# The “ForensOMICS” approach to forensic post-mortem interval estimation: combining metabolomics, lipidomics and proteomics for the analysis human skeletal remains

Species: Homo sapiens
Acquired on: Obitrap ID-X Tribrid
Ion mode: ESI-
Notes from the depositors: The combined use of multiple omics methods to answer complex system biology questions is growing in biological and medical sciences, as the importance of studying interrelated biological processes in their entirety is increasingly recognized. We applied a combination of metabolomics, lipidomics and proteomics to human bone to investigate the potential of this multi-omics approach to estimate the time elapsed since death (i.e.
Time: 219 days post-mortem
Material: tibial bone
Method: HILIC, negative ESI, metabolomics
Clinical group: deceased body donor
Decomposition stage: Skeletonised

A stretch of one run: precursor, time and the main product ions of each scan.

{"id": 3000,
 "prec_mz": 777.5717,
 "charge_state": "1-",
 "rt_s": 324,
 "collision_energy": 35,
 "mz_values": [97.913, 100.055, 109.097, 117.972, 139.005, 151.013, 221.237, 233.989, 374.820, 437.413, 472.887, 481.854, 488.419, 506.431, 536.439, 551.343, 565.695, 731.566],
 "intensity_values": [3, 3, 5, 5, 5, 5, 6, 6, 6, 6, 8, 6, 20, 35, 15, 6, 8, 100]}

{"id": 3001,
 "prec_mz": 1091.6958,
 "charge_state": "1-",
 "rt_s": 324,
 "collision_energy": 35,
 "mz_values": [122.079, 135.060, 162.940, 202.167, 254.018, 346.220, 427.677, 479.026, 536.917, 691.339, 738.013, 779.452, 1001.667, 1045.687],
 "intensity_values": [10, 12, 11, 11, 13, 16, 13, 12, 12, 15, 13, 14, 50, 100]}

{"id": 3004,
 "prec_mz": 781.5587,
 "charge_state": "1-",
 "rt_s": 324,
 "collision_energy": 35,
 "mz_values": [130.086, 168.113, 186.123, 199.180, 312.264, 336.325, 405.346, 425.274, 488.419, 506.430, 536.440, 745.581, 781.558],
 "intensity_values": [9, 8, 6, 3, 4, 4, 4, 7, 44, 43, 15, 100, 69]}

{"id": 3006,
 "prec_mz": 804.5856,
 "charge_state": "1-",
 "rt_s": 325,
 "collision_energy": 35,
 "mz_values": [98.134, 167.064, 168.113, 180.918, 270.826, 302.788, 323.342, 453.990, 462.404, 480.416, 510.426, 515.439, 562.459, 563.462, 667.106, 719.567, 758.585],
 "intensity_values": [3, 6, 8, 6, 6, 7, 6, 6, 28, 28, 21, 14, 9, 9, 7, 100, 51]}

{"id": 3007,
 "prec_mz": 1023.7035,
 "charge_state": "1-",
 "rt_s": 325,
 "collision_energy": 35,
 "mz_values": [107.089, 145.116, 149.033, 236.190, 276.817, 365.246, 673.378, 712.606, 887.798, 889.642, 933.676, 977.700],
 "intensity_values": [24, 37, 32, 38, 42, 40, 46, 42, 41, 91, 100, 62]}

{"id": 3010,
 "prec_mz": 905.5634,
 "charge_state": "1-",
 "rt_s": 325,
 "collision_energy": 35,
 "mz_values": [99.925, 100.933, 115.920, 116.928, 158.975, 829.515],
 "intensity_values": [4, 62, 51, 3, 100, 3]}

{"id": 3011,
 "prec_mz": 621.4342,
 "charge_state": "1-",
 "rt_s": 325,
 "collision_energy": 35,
 "mz_values": [86.946, 124.049, 248.040, 455.766, 554.092, 577.445],
 "intensity_values": [7, 7, 8, 7, 7, 100]}

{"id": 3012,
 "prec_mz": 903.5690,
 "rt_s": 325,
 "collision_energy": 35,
 "mz_values": [98.939, 104.071, 113.925, 136.826, 156.980, 157.075, 174.054, 195.013, 237.792, 591.765, 694.817, 867.465],
 "intensity_values": [47, 16, 25, 20, 100, 26, 23, 31, 28, 28, 38, 37]}

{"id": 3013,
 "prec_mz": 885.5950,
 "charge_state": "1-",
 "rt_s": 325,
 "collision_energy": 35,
 "mz_values": [91.927, 93.110, 96.959, 118.889, 126.981, 139.006, 169.139, 246.864, 632.672, 854.799],
 "intensity_values": [11, 10, 13, 14, 12, 100, 15, 20, 20, 21]}

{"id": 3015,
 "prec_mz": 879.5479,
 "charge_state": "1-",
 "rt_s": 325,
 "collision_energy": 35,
 "mz_values": [91.013, 95.904, 98.991, 99.925, 100.933, 115.920, 117.057, 124.093, 158.974, 175.870, 226.920, 363.004, 407.838, 494.163, 543.935, 572.739, 573.244, 625.603],
 "intensity_values": [2, 2, 2, 3, 59, 49, 3, 6, 100, 4, 4, 5, 4, 5, 5, 5, 5, 5]}

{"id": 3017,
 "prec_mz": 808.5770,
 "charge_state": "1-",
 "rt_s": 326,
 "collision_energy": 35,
 "mz_values": [92.872, 109.066, 293.721, 318.938, 320.969, 494.429, 505.666, 506.429, 532.789, 578.059, 630.324, 673.893, 745.581, 762.428, 764.607, 808.577],
 "intensity_values": [6, 6, 10, 11, 9, 11, 12, 15, 12, 12, 13, 11, 73, 13, 11, 100]}

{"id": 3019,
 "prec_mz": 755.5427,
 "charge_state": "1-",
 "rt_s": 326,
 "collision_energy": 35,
 "mz_values": [130.087, 131.962, 172.795, 174.016, 175.940, 276.155, 305.278, 329.017, 330.854, 342.276, 343.192, 462.404, 463.406, 480.415, 481.417, 511.428, 710.758, 720.569],
 "intensity_values": [4, 3, 3, 3, 3, 3, 3, 3, 3, 3, 3, 10, 22, 16, 26, 6, 4, 100]}

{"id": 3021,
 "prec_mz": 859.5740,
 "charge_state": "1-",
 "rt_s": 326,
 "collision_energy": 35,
 "mz_values": [105.122, 106.848, 112.985, 129.145, 133.946, 139.006, 141.116, 173.189, 183.797, 191.059, 201.916, 208.121, 419.116, 488.419, 745.582, 755.477],
 "intensity_values": [2, 2, 100, 2, 3, 6, 3, 4, 3, 3, 4, 3, 4, 8, 14, 4]}

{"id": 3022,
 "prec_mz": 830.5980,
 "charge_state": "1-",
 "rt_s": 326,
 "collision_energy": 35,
 "mz_values": [130.086, 132.974, 151.006, 168.113, 186.123, 198.011, 199.181, 425.275, 435.739, 488.420, 488.800, 506.430, 536.440, 736.625, 745.581, 775.528, 787.403, 820.842],
 "intensity_values": [7, 3, 2, 5, 6, 3, 4, 8, 3, 40, 3, 42, 20, 3, 100, 4, 3, 4]}

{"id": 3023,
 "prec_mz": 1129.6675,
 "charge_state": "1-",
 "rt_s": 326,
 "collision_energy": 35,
 "mz_values": [203.081, 222.107, 466.207, 484.112, 550.266, 572.384, 647.043, 1049.663, 1093.689],
 "intensity_values": [11, 9, 19, 11, 22, 11, 11, 39, 100]}

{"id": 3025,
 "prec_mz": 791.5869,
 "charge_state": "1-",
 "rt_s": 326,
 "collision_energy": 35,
 "mz_values": [130.086, 168.113, 186.123, 199.180, 312.264, 336.325, 405.346, 425.274, 488.419, 506.430, 536.440, 745.581],
 "intensity_values": [7, 7, 6, 2, 3, 4, 5, 7, 38, 37, 17, 100]}

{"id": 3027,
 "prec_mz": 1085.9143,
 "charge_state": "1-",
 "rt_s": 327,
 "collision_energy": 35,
 "mz_values": [119.751, 173.406, 206.269, 285.467, 320.491, 590.322, 745.581, 772.734],
 "intensity_values": [3, 100, 5, 4, 5, 5, 13, 5]}

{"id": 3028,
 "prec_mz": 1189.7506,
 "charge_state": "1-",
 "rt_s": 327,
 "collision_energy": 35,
 "mz_values": [111.031, 221.154, 277.179, 290.221, 304.108, 312.802, 473.452, 521.839, 533.275, 607.396, 915.596, 969.604, 1097.055],
 "intensity_values": [14, 37, 28, 22, 20, 21, 21, 22, 30, 35, 100, 65, 26]}

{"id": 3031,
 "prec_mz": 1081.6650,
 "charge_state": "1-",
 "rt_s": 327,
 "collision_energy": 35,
 "mz_values": [127.920, 148.073, 253.236, 532.740, 698.665, 1045.692],
 "intensity_values": [17, 19, 22, 26, 29, 100]}

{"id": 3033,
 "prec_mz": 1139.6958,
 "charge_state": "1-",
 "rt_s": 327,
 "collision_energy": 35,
 "mz_values": [120.908, 140.038, 197.139, 275.854, 309.256, 364.282, 381.211, 459.810, 515.585, 739.341, 772.701, 835.375, 1027.367, 1049.664, 1093.691],
 "intensity_values": [5, 5, 7, 7, 7, 8, 7, 7, 8, 9, 8, 8, 8, 29, 100]}

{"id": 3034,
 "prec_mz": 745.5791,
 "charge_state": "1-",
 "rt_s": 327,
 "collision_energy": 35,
 "mz_values": [114.108, 130.086, 130.920, 168.042, 211.833, 213.934, 267.231, 269.035, 289.955, 488.420, 493.898, 506.430, 536.439, 685.526, 745.582],
 "intensity_values": [3, 3, 2, 21, 3, 4, 7, 3, 3, 7, 3, 6, 5, 100, 10]}

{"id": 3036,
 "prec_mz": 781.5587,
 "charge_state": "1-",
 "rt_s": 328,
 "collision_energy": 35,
 "mz_values": [130.086, 168.113, 186.123, 199.180, 312.264, 336.325, 405.346, 425.274, 488.419, 506.430, 536.440, 745.581, 781.558],
 "intensity_values": [7, 7, 5, 3, 4, 3, 5, 6, 40, 41, 16, 100, 68]}

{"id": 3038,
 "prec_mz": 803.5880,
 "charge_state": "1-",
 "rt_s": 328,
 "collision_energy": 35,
 "mz_values": [108.120, 197.091, 218.778, 248.207, 254.733, 298.151, 336.314, 379.328, 462.404, 480.414, 510.424, 671.250, 680.069, 702.101, 719.566, 758.583],
 "intensity_values": [9, 12, 12, 14, 15, 14, 16, 14, 44, 51, 22, 16, 15, 14, 100, 74]}

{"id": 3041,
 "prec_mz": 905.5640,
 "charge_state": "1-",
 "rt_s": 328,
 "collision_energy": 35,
 "mz_values": [99.925, 100.933, 115.920, 116.928, 133.081, 158.975, 253.295, 300.703, 381.319, 405.070, 457.869, 536.563, 542.727, 721.228, 829.520],
 "intensity_values": [5, 69, 65, 3, 2, 100, 2, 3, 3, 3, 3, 3, 3, 4, 3]}

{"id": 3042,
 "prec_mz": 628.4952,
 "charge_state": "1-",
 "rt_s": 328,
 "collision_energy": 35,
 "mz_values": [79.957, 196.058, 259.182, 359.223, 373.126, 398.719, 400.112, 572.080, 628.495],
 "intensity_values": [5, 1, 1, 2, 1, 1, 1, 1, 100]}

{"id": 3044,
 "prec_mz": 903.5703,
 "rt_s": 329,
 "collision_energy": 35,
 "mz_values": [98.938, 109.121, 153.987, 156.980, 160.114, 182.932, 294.348, 391.292, 519.417, 767.794, 774.051],
 "intensity_values": [70, 21, 37, 100, 34, 42, 51, 43, 41, 44, 39]}

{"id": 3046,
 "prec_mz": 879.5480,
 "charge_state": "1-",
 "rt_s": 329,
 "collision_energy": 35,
 "mz_values": [98.030, 99.925, 100.933, 115.920, 121.986, 124.079, 129.067, 158.974, 192.804, 219.242, 328.687, 343.856, 356.854, 674.138, 717.436, 746.346, 767.237],
 "intensity_values": [5, 6, 57, 49, 6, 8, 7, 100, 8, 9, 9, 9, 10, 10, 10, 9, 9]}

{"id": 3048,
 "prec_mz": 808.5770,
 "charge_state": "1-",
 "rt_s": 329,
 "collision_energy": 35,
 "mz_values": [101.858, 124.071, 144.025, 240.127, 256.049, 369.212, 685.644, 746.585],
 "intensity_values": [34, 32, 42, 42, 41, 53, 49, 100]}

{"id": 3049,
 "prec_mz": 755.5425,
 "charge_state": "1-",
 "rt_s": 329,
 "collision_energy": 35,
 "mz_values": [93.871, 106.887, 112.985, 118.022, 130.086, 272.120, 290.326, 377.365, 429.213, 462.403, 480.413, 560.079, 719.567, 721.572, 746.111],
 "intensity_values": [9, 9, 13, 12, 11, 14, 16, 16, 20, 48, 37, 16, 100, 41, 18]}

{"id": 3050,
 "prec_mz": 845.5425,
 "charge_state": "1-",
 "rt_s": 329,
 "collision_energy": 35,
 "mz_values": [96.959, 107.899, 115.920, 123.082, 126.874, 158.975, 201.111, 211.169, 334.319, 348.245, 551.901, 558.807, 845.541],
 "intensity_values": [4, 4, 5, 6, 6, 8, 7, 6, 8, 7, 8, 7, 100]}
